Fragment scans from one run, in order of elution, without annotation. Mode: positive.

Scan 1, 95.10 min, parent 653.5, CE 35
TOP [> 50 %]: m/z 636.6
HIGH [20–50 %]: m/z 383.2
MID [5–20 %]: m/z 258.3 319.3 333.4 341.3 384.2 402.2 594.4 600.6 605.0 635.6 637.5 644.7
LOW [≤ 5 %]: m/z 349.5 358.4 401.2 608.2

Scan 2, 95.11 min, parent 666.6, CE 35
TOP [> 50 %]: m/z 311.3 599.5 648.2 649.2
HIGH [20–50 %]: m/z 372.2 379.4 394.2 398.4 418.2 526.7 528.2 553.4 598.0 607.5 617.4 625.7 643.0 656.9

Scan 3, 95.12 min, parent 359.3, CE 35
TOP [> 50 %]: m/z 341.3
HIGH [20–50 %]: m/z 251.2
MID [5–20 %]: m/z 265.2
LOW [≤ 5 %]: m/z 135.0 150.9 247.2 323.1

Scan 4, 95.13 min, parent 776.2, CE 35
TOP [> 50 %]: m/z 281.1 740.9
HIGH [20–50 %]: m/z 248.9 265.3 266.9 340.6 355.0 370.8 502.8 543.4 649.1 663.7 685.8 700.5 718.2 729.4 739.4 757.4

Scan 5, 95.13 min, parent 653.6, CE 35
TOP [> 50 %]: m/z 636.6
HIGH [20–50 %]: m/z 635.8
MID [5–20 %]: m/z 186.9 216.1 249.2 266.3 283.3 324.2 333.4 372.2 383.4 384.2 401.2 407.9 432.2 458.5 600.5 605.1

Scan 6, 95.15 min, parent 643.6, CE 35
TOP [> 50 %]: m/z 335.4
HIGH [20–50 %]: m/z 336.5
MID [5–20 %]: m/z 308.5 370.8 607.9 625.4
LOW [≤ 5 %]: m/z 321.3 337.5 441.2 459.3 483.4 498.5 643.9

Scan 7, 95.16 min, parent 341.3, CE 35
TOP [> 50 %]: m/z 325.2
MID [5–20 %]: m/z 307.4
LOW [≤ 5 %]: m/z 249.2

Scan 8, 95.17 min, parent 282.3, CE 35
TOP [> 50 %]: m/z 247.2 265.2
MID [5–20 %]: m/z 109.0 135.1 137.1 142.1 149.1 163.2 165.0 169.9 184.1 226.2 240.5 264.1 266.0
LOW [≤ 5 %]: m/z 94.9 123.0 191.1

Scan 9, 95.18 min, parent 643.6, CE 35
TOP [> 50 %]: m/z 335.5 336.4
MID [5–20 %]: m/z 308.4 309.3 625.4 643.5
LOW [≤ 5 %]: m/z 293.2 337.5 513.8 517.5 594.5 602.3 605.4 608.0

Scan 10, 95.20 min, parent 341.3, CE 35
TOP [> 50 %]: m/z 323.2
MID [5–20 %]: m/z 135.0 159.0 173.0 247.2 305.2
LOW [≤ 5 %]: m/z 120.9 143.0 149.0 157.1

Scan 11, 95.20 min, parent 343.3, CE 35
TOP [> 50 %]: m/z 325.2
LOW [≤ 5 %]: m/z 123.0 247.2 307.3

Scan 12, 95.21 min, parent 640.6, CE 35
TOP [> 50 %]: m/z 333.4 622.4
HIGH [20–50 %]: m/z 335.4 388.1 389.4 390.3 407.3
MID [5–20 %]: m/z 319.3 371.4 372.3 387.2 408.1 591.3 594.9 605.0 609.2 611.8 612.5

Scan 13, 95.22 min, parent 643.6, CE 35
TOP [> 50 %]: m/z 335.4
HIGH [20–50 %]: m/z 336.4
MID [5–20 %]: m/z 337.6 601.7 625.5
LOW [≤ 5 %]: m/z 196.9 308.3 371.3 503.3 597.6

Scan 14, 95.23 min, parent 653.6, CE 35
TOP [> 50 %]: m/z 635.5
MID [5–20 %]: m/z 383.3 387.2 389.3 401.3 443.3 599.7 634.9
LOW [≤ 5 %]: m/z 355.4 371.4 425.3 617.0 636.7

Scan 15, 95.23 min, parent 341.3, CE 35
TOP [> 50 %]: m/z 323.3
MID [5–20 %]: m/z 121.0 173.0 247.3 305.2
LOW [≤ 5 %]: m/z 107.0 135.0 149.0 169.0 313.3

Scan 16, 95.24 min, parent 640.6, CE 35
TOP [> 50 %]: m/z 622.4
HIGH [20–50 %]: m/z 333.4 335.4 389.3 390.4 407.8 621.5
MID [5–20 %]: m/z 283.1 369.2 371.3 372.3 387.2 388.2 406.9 590.9 604.4 612.5 623.6

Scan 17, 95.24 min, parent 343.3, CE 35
TOP [> 50 %]: m/z 325.1
MID [5–20 %]: m/z 307.2
LOW [≤ 5 %]: m/z 108.9 249.2

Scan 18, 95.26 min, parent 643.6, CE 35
TOP [> 50 %]: m/z 335.5 336.4
HIGH [20–50 %]: m/z 608.9 613.3 626.5
MID [5–20 %]: m/z 268.8 306.6 308.4 337.3 341.3 371.9 411.0 553.5 577.2 598.3 599.8 600.7 627.6

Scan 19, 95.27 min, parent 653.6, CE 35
TOP [> 50 %]: m/z 635.5
MID [5–20 %]: m/z 355.3 371.2 383.4
LOW [≤ 5 %]: m/z 323.3 327.2 369.3 387.2 403.2

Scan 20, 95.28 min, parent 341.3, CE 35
TOP [> 50 %]: m/z 323.2
MID [5–20 %]: m/z 143.0 173.0 247.2 305.2
LOW [≤ 5 %]: m/z 108.9 135.1 168.9 187.0 211.1 295.2 300.0

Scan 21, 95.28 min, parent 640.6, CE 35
TOP [> 50 %]: m/z 333.4 622.6
HIGH [20–50 %]: m/z 335.5 389.3 390.3 406.5 407.7 621.8
MID [5–20 %]: m/z 242.9 336.5 372.2 374.2 408.3 435.0 580.8 591.1 598.9 612.6

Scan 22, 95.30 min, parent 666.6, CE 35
TOP [> 50 %]: m/z 649.2
HIGH [20–50 %]: m/z 311.2 461.2
MID [5–20 %]: m/z 296.9 358.4 363.2 407.2 413.3 415.3 517.9 551.5 566.8 604.9 617.4 618.3 625.9 631.1 650.3

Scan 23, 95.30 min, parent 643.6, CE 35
TOP [> 50 %]: m/z 335.3 336.4 627.3
HIGH [20–50 %]: m/z 337.3 371.1 598.3 603.2 626.5
MID [5–20 %]: m/z 265.2 267.2 313.4 357.0 446.9 595.1 599.6 609.2 613.1 623.4

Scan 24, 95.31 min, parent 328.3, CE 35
TOP [> 50 %]: m/z 310.2
MID [5–20 %]: m/z 214.0 228.1 250.3 282.2 292.2
LOW [≤ 5 %]: m/z 249.1

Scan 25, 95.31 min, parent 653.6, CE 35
TOP [> 50 %]: m/z 635.6
MID [5–20 %]: m/z 333.4 383.3 389.2 443.5 636.6
LOW [≤ 5 %]: m/z 201.0 215.0 265.2 371.4 401.3 403.3 557.5 612.0 619.5 634.9

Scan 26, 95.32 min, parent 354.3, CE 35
TOP [> 50 %]: m/z 313.2
HIGH [20–50 %]: m/z 330.9 336.2
MID [5–20 %]: m/z 337.3
LOW [≤ 5 %]: m/z 128.9 267.0 295.2 309.2 338.2

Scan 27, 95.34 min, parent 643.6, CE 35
TOP [> 50 %]: m/z 335.3 336.4 337.5
HIGH [20–50 %]: m/z 595.2 626.3 627.0
MID [5–20 %]: m/z 307.5 323.4 366.2 373.1 389.5 405.0 439.0 505.0 577.4 585.2 586.4 602.8

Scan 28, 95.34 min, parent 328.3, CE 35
TOP [> 50 %]: m/z 310.3
MID [5–20 %]: m/z 250.2 282.3 309.7
LOW [≤ 5 %]: m/z 142.9 214.1 228.1 292.3

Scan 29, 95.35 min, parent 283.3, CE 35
TOP [> 50 %]: m/z 265.1
HIGH [20–50 %]: m/z 247.2 248.2 266.1
MID [5–20 %]: m/z 95.0 101.0 109.0 121.0 132.9 135.0 136.9 163.1 177.1 191.1 213.1 225.0 227.1 239.1

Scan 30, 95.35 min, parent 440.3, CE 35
TOP [> 50 %]: m/z 422.3
HIGH [20–50 %]: m/z 340.6 365.9 366.8 384.0 399.2
MID [5–20 %]: m/z 170.4 187.1 237.1 239.1 278.1 326.2 352.2 370.2 382.3 395.0 396.1 409.3

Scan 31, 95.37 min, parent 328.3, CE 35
TOP [> 50 %]: m/z 310.2
MID [5–20 %]: m/z 228.1 250.1 282.3
LOW [≤ 5 %]: m/z 143.0 214.2 292.3

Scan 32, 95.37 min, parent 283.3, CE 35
TOP [> 50 %]: m/z 265.1
HIGH [20–50 %]: m/z 247.1 248.3 266.2
MID [5–20 %]: m/z 95.0 97.0 121.0 123.0 135.0 149.0 177.0 184.9 199.1 213.2 223.2 224.9 227.1 267.2

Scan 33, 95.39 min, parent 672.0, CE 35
TOP [> 50 %]: m/z 653.5
HIGH [20–50 %]: m/z 265.2 654.5
MID [5–20 %]: m/z 353.3 369.2 396.6 406.4 419.3 483.4 487.6 567.3 577.4 608.4 611.8 625.5 627.2 636.4 640.0

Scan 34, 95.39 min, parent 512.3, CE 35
TOP [> 50 %]: m/z 481.1 495.1
HIGH [20–50 %]: m/z 494.0
MID [5–20 %]: m/z 155.7 181.1 267.1 269.3 279.3 285.3 297.0 355.1 371.5 395.6 445.5 454.1 458.7 463.1 464.1

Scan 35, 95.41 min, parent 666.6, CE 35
TOP [> 50 %]: m/z 650.7 651.4
HIGH [20–50 %]: m/z 283.3 313.1 386.9 408.0 468.4 493.6 558.9 574.9 601.3 619.4 630.2 637.1 653.7
MID [5–20 %]: m/z 279.3 321.3 379.0

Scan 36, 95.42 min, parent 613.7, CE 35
TOP [> 50 %]: m/z 307.4
HIGH [20–50 %]: m/z 306.5 595.3
MID [5–20 %]: m/z 216.7 305.4 308.2 326.0 349.5 399.4 415.3 443.6 455.1 504.3 553.3 567.6 568.4 576.8 596.5

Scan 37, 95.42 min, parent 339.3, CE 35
TOP [> 50 %]: m/z 304.4 322.2
HIGH [20–50 %]: m/z 283.2 321.2
MID [5–20 %]: m/z 150.1 156.9 177.1 198.7 255.2 279.2 297.3 303.6 310.7
LOW [≤ 5 %]: m/z 106.8 125.0 207.3 269.5 295.1

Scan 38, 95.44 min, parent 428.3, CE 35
TOP [> 50 %]: m/z 410.3
HIGH [20–50 %]: m/z 379.2 382.1 387.0 392.5 411.2
MID [5–20 %]: m/z 243.1 297.0 336.5 351.2 361.4 370.4 372.8 383.7 387.6 396.6 397.3 409.3

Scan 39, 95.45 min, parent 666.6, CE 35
TOP [> 50 %]: m/z 619.5 633.3 650.3 651.4
HIGH [20–50 %]: m/z 311.4 319.1 331.2 341.1 608.9 609.6 615.6 623.4 632.1
MID [5–20 %]: m/z 379.2 480.4 552.4 597.1 610.5

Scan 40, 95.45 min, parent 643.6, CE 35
TOP [> 50 %]: m/z 627.6
HIGH [20–50 %]: m/z 335.4 336.4 337.4 600.1 610.6 626.7
MID [5–20 %]: m/z 339.3 374.3 391.4 445.6 464.2 499.4 585.8 586.5 587.6 600.7 614.3

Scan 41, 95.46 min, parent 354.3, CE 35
TOP [> 50 %]: m/z 313.1
HIGH [20–50 %]: m/z 331.0 336.2
MID [5–20 %]: m/z 295.3 309.4 318.2
LOW [≤ 5 %]: m/z 337.4

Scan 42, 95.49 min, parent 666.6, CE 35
TOP [> 50 %]: m/z 650.5
HIGH [20–50 %]: m/z 308.4 585.0 614.1 632.2
MID [5–20 %]: m/z 268.2 283.4 293.1 321.1 388.2 407.4 440.4 447.1 520.6 536.6 557.7 624.1 651.4

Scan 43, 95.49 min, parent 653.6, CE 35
TOP [> 50 %]: m/z 636.5
MID [5–20 %]: m/z 200.9 383.4 384.3 390.0 547.1 569.6 611.6 623.2
LOW [≤ 5 %]: m/z 356.4 388.4 449.4 504.3 587.1 600.7 608.4 609.5 618.6

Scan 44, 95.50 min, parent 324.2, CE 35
TOP [> 50 %]: m/z 268.1

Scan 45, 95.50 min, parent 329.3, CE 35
TOP [> 50 %]: m/z 311.2
MID [5–20 %]: m/z 283.3 297.3
LOW [≤ 5 %]: m/z 130.9 213.4 215.1 229.1 249.3 252.9 255.1

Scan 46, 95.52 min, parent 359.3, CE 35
TOP [> 50 %]: m/z 341.2
HIGH [20–50 %]: m/z 251.2
MID [5–20 %]: m/z 265.1
LOW [≤ 5 %]: m/z 247.2 315.1 323.4 328.1

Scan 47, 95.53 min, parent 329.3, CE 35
TOP [> 50 %]: m/z 311.1
MID [5–20 %]: m/z 229.1 251.0 252.8 283.2 293.1
LOW [≤ 5 %]: m/z 136.9 145.0 157.1 249.3 255.2 297.4 312.1 329.2

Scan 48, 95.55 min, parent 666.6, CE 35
TOP [> 50 %]: m/z 648.4
HIGH [20–50 %]: m/z 311.3 414.3 600.2 617.5 642.2
MID [5–20 %]: m/z 233.1 384.4 388.3 394.3 413.3 436.4 465.0 494.7 503.7 521.2 544.3 592.4

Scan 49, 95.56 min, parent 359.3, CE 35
TOP [> 50 %]: m/z 341.2
HIGH [20–50 %]: m/z 251.2
MID [5–20 %]: m/z 233.3 247.1 265.2
LOW [≤ 5 %]: m/z 132.9 151.0

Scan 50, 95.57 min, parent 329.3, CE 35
TOP [> 50 %]: m/z 311.1
MID [5–20 %]: m/z 283.2 293.1
LOW [≤ 5 %]: m/z 213.0 215.3 229.1 255.2 269.2 297.3 298.3

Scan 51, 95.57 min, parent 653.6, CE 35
TOP [> 50 %]: m/z 636.5
HIGH [20–50 %]: m/z 383.3 384.4
MID [5–20 %]: m/z 215.0 336.5 388.1 401.4 459.4 471.3 524.7 541.5 544.3 600.6 604.9 608.5 626.2 635.4 637.5

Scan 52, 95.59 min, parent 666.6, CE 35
TOP [> 50 %]: m/z 311.4 603.1 617.3 630.7 635.1 649.6
HIGH [20–50 %]: m/z 310.7 344.3 396.6 410.0 520.8 546.8 550.3 592.5 599.3 625.3 648.0 648.7

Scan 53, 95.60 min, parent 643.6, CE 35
TOP [> 50 %]: m/z 335.3
HIGH [20–50 %]: m/z 336.4
MID [5–20 %]: m/z 308.3 607.9 625.0 625.6 626.6
LOW [≤ 5 %]: m/z 309.3 337.5 372.3 576.3 643.7

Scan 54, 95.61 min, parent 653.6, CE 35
TOP [> 50 %]: m/z 636.4
MID [5–20 %]: m/z 215.1 229.0 356.2 369.3 383.4 384.1 389.3 401.2 444.3 458.4 472.4 481.2 587.4 619.5
LOW [≤ 5 %]: m/z 200.8 550.6 591.4

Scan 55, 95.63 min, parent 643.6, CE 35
TOP [> 50 %]: m/z 335.4
MID [5–20 %]: m/z 308.3 309.4 336.4 624.7 625.6 643.5
LOW [≤ 5 %]: m/z 319.4 337.4 340.2 371.8 399.4 495.2 513.6 564.2 611.9 626.5

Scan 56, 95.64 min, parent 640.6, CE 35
TOP [> 50 %]: m/z 333.3 388.4 389.3 390.4 621.4 622.4 623.1
HIGH [20–50 %]: m/z 335.5 370.3 371.1 372.4 384.3 406.8 407.8 609.0 612.5
MID [5–20 %]: m/z 336.3 369.2

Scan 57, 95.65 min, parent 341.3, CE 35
TOP [> 50 %]: m/z 323.3
MID [5–20 %]: m/z 305.3
LOW [≤ 5 %]: m/z 121.0 135.1 143.0 158.9 173.0 247.2

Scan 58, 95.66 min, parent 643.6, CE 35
TOP [> 50 %]: m/z 335.4 336.4
HIGH [20–50 %]: m/z 625.4
MID [5–20 %]: m/z 308.3 409.9 441.2 606.7 643.4
LOW [≤ 5 %]: m/z 227.3 311.0 337.6 484.3 537.2 555.5 583.5 608.4 612.3 626.4

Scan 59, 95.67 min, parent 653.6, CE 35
TOP [> 50 %]: m/z 635.5
MID [5–20 %]: m/z 215.0 237.1 369.3 383.1 387.3 389.2 401.3 443.5 599.6
LOW [≤ 5 %]: m/z 285.2 319.3 341.1 371.1 407.1 439.4 607.5 644.6

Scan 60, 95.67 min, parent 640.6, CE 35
TOP [> 50 %]: m/z 333.4 335.6 389.2 622.4
HIGH [20–50 %]: m/z 390.3 407.8 591.0 621.5 623.3
MID [5–20 %]: m/z 283.2 311.2 372.0 373.5 388.0 450.2 598.8 609.3 612.8

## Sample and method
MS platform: LTQ-FT (Thermo Fisher Scientific)
Sample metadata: a blank or control run
Title: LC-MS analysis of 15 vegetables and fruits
